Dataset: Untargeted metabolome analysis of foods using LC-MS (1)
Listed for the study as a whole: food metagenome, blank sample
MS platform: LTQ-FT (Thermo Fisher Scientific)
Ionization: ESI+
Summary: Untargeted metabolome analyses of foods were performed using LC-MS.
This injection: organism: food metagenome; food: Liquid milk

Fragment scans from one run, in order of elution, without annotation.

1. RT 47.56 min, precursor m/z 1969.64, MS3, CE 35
strong (>30%): 1942.901 1954.360
medium (5-30%): 1862.918 1916.721 1920.251 1926.648 1928.091 1943.973 1945.178 1967.087
weak (<5%): 1743.816 1902.869

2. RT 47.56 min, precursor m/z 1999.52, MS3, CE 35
strong (>30%): 1986.502 1989.190 1991.249
medium (5-30%): 1920.927 1931.734 1945.803 1952.521 1961.696 1965.582 1967.817 1969.906 1971.752 1990.224 1996.266

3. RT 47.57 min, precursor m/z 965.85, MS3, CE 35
strong (>30%): 289.429 387.214 743.063 746.147 921.290

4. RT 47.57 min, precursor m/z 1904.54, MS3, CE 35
strong (>30%): 1845.368 1864.757 1873.775 1878.405 1881.199 1886.942 1893.884
medium (5-30%): 1261.299 1808.924 1822.821 1867.823 1870.054 1883.834 1888.903

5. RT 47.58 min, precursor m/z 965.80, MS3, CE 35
strong (>30%): 725.530 840.217 932.426
medium (5-30%): 343.158 372.464 874.077

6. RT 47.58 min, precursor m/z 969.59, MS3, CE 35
strong (>30%): 483.314 571.640 785.982

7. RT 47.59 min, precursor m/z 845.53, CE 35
strong (>30%): 471.362 722.456 741.211 754.017 767.329 773.925 798.011 799.103 820.655 822.588 826.982 827.891
medium (5-30%): 535.322 810.661

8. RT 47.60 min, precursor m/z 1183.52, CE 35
strong (>30%): 1079.998 1152.179 1158.657
medium (5-30%): 987.850 1041.985 1081.255 1094.849 1137.625 1147.745 1150.858 1159.428 1160.440 1161.697 1165.742

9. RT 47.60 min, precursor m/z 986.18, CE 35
strong (>30%): 941.512 942.911 965.677 969.562
medium (5-30%): 742.369 743.402 754.277 792.707 864.498 865.440 867.927 956.788 966.382 967.730

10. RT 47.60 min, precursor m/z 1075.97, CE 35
strong (>30%): 518.138 567.114 682.425 725.119 742.402 748.031 785.712 825.889 1031.365 1042.725 1050.898 1053.042 1054.642 1056.677

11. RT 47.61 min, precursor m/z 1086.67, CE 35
strong (>30%): 520.325 964.993 995.542 1028.313 1034.270 1040.823 1047.171 1072.896
medium (5-30%): 571.120 684.688 1010.543 1041.888 1058.835 1069.482

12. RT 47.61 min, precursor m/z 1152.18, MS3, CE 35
strong (>30%): 411.388 878.677 898.798 1035.569 1088.325 1134.756
medium (5-30%): 399.542

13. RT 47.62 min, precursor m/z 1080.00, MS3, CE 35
strong (>30%): 661.451

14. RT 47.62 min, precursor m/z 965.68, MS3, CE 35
strong (>30%): 827.693 845.190 853.936 864.620 871.588 900.398
medium (5-30%): 286.490 496.023 556.761 760.393 786.523 912.090 922.596 940.538

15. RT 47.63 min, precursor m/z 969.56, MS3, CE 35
strong (>30%): 265.839 526.481 942.796
medium (5-30%): 337.395

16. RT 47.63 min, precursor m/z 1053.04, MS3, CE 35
strong (>30%): 769.281

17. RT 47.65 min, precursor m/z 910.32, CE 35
strong (>30%): 759.777 829.354 863.134 864.748 889.116 891.409
medium (5-30%): 489.984 514.346 568.222 755.153 769.567 776.482 866.339 898.223

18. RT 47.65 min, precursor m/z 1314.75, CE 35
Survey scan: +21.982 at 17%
strong (>30%): 792.357 1153.528 1171.391 1275.970
medium (5-30%): 520.610 719.120 888.554 903.485 1043.406 1095.847 1151.471 1188.686 1278.232 1296.875

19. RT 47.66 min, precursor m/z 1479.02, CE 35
strong (>30%): 1287.021 1302.121 1347.395 1378.884 1424.126
medium (5-30%): 773.360 870.654 941.670 1020.521 1364.832 1442.425 1450.041 1450.938 1462.025

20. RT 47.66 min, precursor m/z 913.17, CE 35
strong (>30%): 860.313 882.688 883.503 889.701 897.707
medium (5-30%): 606.557 757.649 782.963 791.262 841.311 859.673 880.809 884.479 900.510

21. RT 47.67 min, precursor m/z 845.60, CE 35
strong (>30%): 269.942 421.362 589.641 687.920 719.472 732.000 786.058 802.967 806.078 810.522 822.469 827.587 843.761
medium (5-30%): 763.292

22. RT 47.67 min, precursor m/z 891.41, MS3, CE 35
strong (>30%): 436.302 646.393
medium (5-30%): 682.455

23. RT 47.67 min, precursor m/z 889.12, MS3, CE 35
strong (>30%): 313.644
medium (5-30%): 527.841

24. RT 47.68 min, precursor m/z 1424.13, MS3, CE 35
strong (>30%): 1059.615
medium (5-30%): 507.221

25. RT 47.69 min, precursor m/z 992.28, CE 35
strong (>30%): 906.901 913.840 917.141 942.506 946.395 958.131 960.472 963.584 965.649 966.879 970.073 971.197 973.599 975.804

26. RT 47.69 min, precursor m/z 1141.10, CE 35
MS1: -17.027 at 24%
strong (>30%): 778.736 791.246 884.672 913.449 986.619 1003.417 1070.510 1112.559 1122.618 1123.471
medium (5-30%): 489.307 497.315 752.389 874.965

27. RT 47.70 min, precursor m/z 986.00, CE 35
strong (>30%): 899.983 937.678 939.740 941.215 942.610 965.163 967.291 969.250
medium (5-30%): 742.538 748.190 956.740 957.443 963.623 965.888

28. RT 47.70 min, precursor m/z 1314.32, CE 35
strong (>30%): 855.997 1057.336 1144.499 1218.808 1279.903 1296.714
medium (5-30%): 609.171 652.427 740.553 1003.654 1012.505 1055.184 1135.719 1278.705

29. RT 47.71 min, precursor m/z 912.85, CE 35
strong (>30%): 456.493 578.906 628.285 634.008 672.579 708.478 729.034 734.678 808.263 846.443 856.722 864.659 871.187 875.115

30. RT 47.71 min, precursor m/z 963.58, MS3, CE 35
strong (>30%): 903.705 943.986

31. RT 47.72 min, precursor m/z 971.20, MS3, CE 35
strong (>30%): 870.690 872.967

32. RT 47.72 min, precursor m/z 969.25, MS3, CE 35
strong (>30%): 326.687

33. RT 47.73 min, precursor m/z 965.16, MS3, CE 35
strong (>30%): 754.900
medium (5-30%): 614.607

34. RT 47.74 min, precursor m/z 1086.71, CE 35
strong (>30%): 649.543 841.342 955.226 1037.421 1068.734
medium (5-30%): 457.366 466.192 627.470 658.554 659.370 885.214 988.705 1041.437 1058.808

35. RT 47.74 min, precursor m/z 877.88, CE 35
strong (>30%): 860.973
medium (5-30%): 369.328 464.334 634.621 647.173 678.871 679.567 731.437 832.939 849.261 850.312 859.902
weak (<5%): 577.650

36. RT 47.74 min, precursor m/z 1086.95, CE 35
strong (>30%): 690.257 701.984 730.800 861.365 877.747 890.347 910.065 920.487 1005.673 1051.498 1069.515 1071.541
medium (5-30%): 639.026 715.589

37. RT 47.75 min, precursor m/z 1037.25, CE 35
strong (>30%): 1008.676
medium (5-30%): 413.377 560.241 709.697 852.520 888.516 927.473 965.687 977.042 992.638 1009.630 1019.615
weak (<5%): 802.545 991.967

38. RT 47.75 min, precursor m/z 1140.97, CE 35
strong (>30%): 633.447 657.690 720.966 909.642 985.949 1007.753 1008.618 1013.302 1014.979 1042.306 1052.107 1101.667 1102.297 1112.877

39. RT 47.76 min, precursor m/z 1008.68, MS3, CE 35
strong (>30%): 883.693 992.213
medium (5-30%): 337.468 593.377 668.660 780.400 791.929 809.284 906.785 945.613
weak (<5%): 974.702

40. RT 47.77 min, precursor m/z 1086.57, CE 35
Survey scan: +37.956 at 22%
strong (>30%): 653.647 693.761 701.598 842.545 902.196 908.802 910.613 978.531 1039.966 1074.333
medium (5-30%): 589.461 1042.613 1075.865 1077.118

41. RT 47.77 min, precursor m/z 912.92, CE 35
strong (>30%): 492.765 759.469 793.731 823.276 824.648 827.966 853.441 857.765 870.038 884.345
medium (5-30%): 546.490 626.429 671.646 831.039

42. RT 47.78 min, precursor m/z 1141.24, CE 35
strong (>30%): 598.948 616.280 626.520 673.391 685.568 856.412 890.574 919.894 1003.180 1046.817 1060.949 1095.940 1099.846 1113.463

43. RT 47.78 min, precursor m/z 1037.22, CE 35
strong (>30%): 895.742 991.568 1008.731 1009.809 1019.761
medium (5-30%): 623.724 744.527 785.264 907.734 909.655 923.506 924.559 964.577 1018.716

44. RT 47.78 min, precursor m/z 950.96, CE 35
strong (>30%): 818.971 821.889 824.655 850.006 880.480 904.301 907.062 912.081 915.089 918.928 919.876 922.194 928.214 929.722

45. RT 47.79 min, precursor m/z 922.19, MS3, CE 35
strong (>30%): 894.810

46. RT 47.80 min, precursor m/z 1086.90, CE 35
strong (>30%): 684.033 842.204 896.648 898.193 979.966 1043.150 1059.066 1068.708 1069.320 1070.861
medium (5-30%): 649.439 688.044 955.667 1031.865

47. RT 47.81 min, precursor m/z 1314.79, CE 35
strong (>30%): 878.336 1035.670 1113.636 1210.458 1218.018 1228.450
medium (5-30%): 757.721 864.621 894.831 918.719 1046.927 1152.257 1297.502

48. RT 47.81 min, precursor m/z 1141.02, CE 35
strong (>30%): 615.289 827.760 992.541 1004.560 1032.261 1033.845 1035.722 1042.280 1074.747 1111.622 1112.804 1117.342 1123.710 1131.132

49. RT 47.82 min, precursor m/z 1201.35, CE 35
strong (>30%): 1017.222 1136.852
medium (5-30%): 722.276 790.345 873.943
weak (<5%): 688.378 729.816 1079.464 1112.743

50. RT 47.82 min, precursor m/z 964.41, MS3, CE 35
strong (>30%): 563.310

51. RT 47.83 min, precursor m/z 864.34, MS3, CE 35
strong (>30%): 635.900 830.308 836.560 847.469

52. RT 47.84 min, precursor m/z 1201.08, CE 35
strong (>30%): 1041.779 1078.003 1122.880 1176.316
medium (5-30%): 522.941 731.273 904.755 905.598 955.132 978.596 1032.625 1126.537 1182.668 1183.789

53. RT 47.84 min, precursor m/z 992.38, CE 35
strong (>30%): 887.425 888.800 921.865 937.809 952.427 955.256 964.292 971.680 973.299 974.172 975.409
medium (5-30%): 903.948 943.547 949.483

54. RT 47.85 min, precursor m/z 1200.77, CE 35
strong (>30%): 1168.365
medium (5-30%): 588.474 608.566 663.790 825.311 870.056 872.781 909.406 916.287 917.472 1090.755 1101.894 1179.925 1182.760

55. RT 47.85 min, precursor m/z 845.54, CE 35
strong (>30%): 531.438 620.463 623.478 645.457 654.049 676.023 750.519 817.637 824.281
medium (5-30%): 479.147 514.573 682.381 827.916 828.631

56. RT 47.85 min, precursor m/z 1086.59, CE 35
strong (>30%): 523.145 602.736 628.365 700.037 701.706 731.050 767.458 781.315 905.934 906.680 933.530 962.751 1068.503
medium (5-30%): 945.636

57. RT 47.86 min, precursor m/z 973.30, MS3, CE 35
strong (>30%): 637.265

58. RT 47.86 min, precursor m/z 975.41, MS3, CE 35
strong (>30%): 964.224

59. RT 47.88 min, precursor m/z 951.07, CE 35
strong (>30%): 903.769 906.085 907.144 909.933 916.110 924.951 925.668
medium (5-30%): 866.816 867.799 884.580 908.000 920.609 932.448 934.882

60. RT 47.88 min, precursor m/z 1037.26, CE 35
strong (>30%): 990.708 1008.829 1009.634 1019.546
medium (5-30%): 603.528 642.768 904.537 907.707 922.590 923.658 939.146 961.184 991.734 1018.321

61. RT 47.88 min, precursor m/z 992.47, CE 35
strong (>30%): 783.546 850.365 902.212 943.877 953.328 957.699 958.494 960.595 964.047 965.704 968.326 973.408 974.566 975.584

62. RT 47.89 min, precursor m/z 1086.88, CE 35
strong (>30%): 414.135 854.625 890.562 968.046 972.651 988.466 1038.875 1052.336
medium (5-30%): 778.236

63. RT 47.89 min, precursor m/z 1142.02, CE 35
strong (>30%): 850.295 875.708 956.619 974.125 985.263 1032.954 1050.573 1060.536 1087.147 1088.275 1091.915 1098.941 1123.644 1124.627

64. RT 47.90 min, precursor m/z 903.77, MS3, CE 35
strong (>30%): 564.060

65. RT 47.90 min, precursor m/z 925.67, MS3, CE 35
strong (>30%): 430.970

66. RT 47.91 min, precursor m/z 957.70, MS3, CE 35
strong (>30%): 436.031

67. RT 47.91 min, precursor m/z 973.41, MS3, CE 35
strong (>30%): 928.498 934.221
medium (5-30%): 603.605

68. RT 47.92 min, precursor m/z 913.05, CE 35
strong (>30%): 331.193 444.970 616.349 670.194 754.570 799.581 814.829 864.551 868.255 871.987 894.743
medium (5-30%): 708.476 757.505 848.375

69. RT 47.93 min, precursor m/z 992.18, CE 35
strong (>30%): 888.417 944.459 948.006 950.624 956.880 970.017 971.005
medium (5-30%): 868.041 917.373 932.240 934.742 946.920 967.997 972.931

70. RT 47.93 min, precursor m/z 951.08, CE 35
strong (>30%): 770.129 831.652 852.057 914.284 923.356 925.273 926.193 936.983
medium (5-30%): 707.714 836.944 844.162 862.033 905.277 935.951

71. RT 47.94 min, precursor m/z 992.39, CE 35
strong (>30%): 834.025 899.378 922.707 954.827 956.221 959.535 964.487 966.946 971.315 973.028
medium (5-30%): 767.015 850.501 887.781 960.583

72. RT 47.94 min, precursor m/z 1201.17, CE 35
strong (>30%): 442.662 647.501 665.638 706.533 866.338 965.614 977.578 1036.264 1183.775
medium (5-30%): 713.171 950.612 1059.681 1072.862 1155.665

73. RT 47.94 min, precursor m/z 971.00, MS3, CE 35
strong (>30%): 552.713 759.291

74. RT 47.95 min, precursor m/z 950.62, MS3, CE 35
strong (>30%): 603.361 918.779
medium (5-30%): 673.191

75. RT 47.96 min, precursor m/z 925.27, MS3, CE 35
strong (>30%): 285.162

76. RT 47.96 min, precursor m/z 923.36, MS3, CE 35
strong (>30%): 867.093

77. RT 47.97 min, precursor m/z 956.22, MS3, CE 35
strong (>30%): 454.305 573.780 629.897 790.473 852.521

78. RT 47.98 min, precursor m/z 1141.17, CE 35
strong (>30%): 387.398 568.471 616.658 703.505 746.398 867.676 913.016 938.271 1027.909 1055.697 1078.950 1112.626 1122.499
medium (5-30%): 582.635

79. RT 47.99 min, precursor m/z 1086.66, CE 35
strong (>30%): 581.411 700.780 757.462 761.891 789.657 841.003 843.547 861.630 872.599 964.743 966.088 983.601 1004.189 1033.289

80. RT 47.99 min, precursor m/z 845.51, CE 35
strong (>30%): 492.705 737.637 768.204 768.810 776.446 779.246
medium (5-30%): 600.923 626.459 628.264 712.516 756.450 782.035 810.767 825.358

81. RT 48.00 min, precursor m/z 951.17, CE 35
strong (>30%): 387.349 736.615 818.279 835.883 844.920 856.828 873.018 877.485 893.204 916.977 923.913
medium (5-30%): 433.305 493.467 934.345

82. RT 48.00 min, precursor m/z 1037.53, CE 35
strong (>30%): 1008.765
medium (5-30%): 617.166 854.393 891.572 899.893 924.423 961.184 964.524 967.057 979.544 992.131 994.600 1009.873 1019.579

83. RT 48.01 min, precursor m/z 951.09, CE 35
strong (>30%): 808.385 847.447 849.490 853.998 864.688 887.863 889.524 901.596 919.452 920.856 924.870 932.191
medium (5-30%): 777.815 907.728

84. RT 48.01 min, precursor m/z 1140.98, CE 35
strong (>30%): 474.307 715.599 770.296 776.752 915.718 930.797 944.721 1014.643 1097.018 1112.432 1122.665
medium (5-30%): 544.053 765.667 1004.664

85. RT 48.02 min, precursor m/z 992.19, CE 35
strong (>30%): 755.377 865.073 879.922 884.836 925.639 927.945 939.544 949.368 964.646 969.353 970.566 973.390 974.513 976.080

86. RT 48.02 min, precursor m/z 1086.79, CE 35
strong (>30%): 770.750 894.560 1045.231
medium (5-30%): 545.585 616.575 728.334 730.670 762.871 886.492 1065.193 1068.713

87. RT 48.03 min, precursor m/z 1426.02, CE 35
strong (>30%): 1280.506 1288.690 1386.207 1391.472 1400.423 1404.698
medium (5-30%): 995.446 1175.461 1179.283 1308.455 1310.878 1348.816 1377.240 1405.753

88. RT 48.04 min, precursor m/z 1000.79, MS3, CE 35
strong (>30%): 518.095 784.989
medium (5-30%): 302.546 542.440

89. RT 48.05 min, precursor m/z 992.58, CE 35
strong (>30%): 742.367 805.053 807.321 885.228 891.804 906.312 921.266 950.652 961.309 971.563 973.058
medium (5-30%): 897.609 947.678 967.203

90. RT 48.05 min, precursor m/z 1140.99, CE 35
strong (>30%): 961.007 1042.888 1079.981
medium (5-30%): 675.575 682.334 792.210 799.447 848.094 985.232 1033.059 1035.576 1104.481 1112.811 1123.464

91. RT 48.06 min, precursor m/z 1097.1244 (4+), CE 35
strong (>30%): 1912.861 1974.529 1998.660
medium (5-30%): 997.706 1895.937 1917.263 1941.578 1955.441 1958.089 1960.604 1991.509 1993.508 1994.414 1996.164
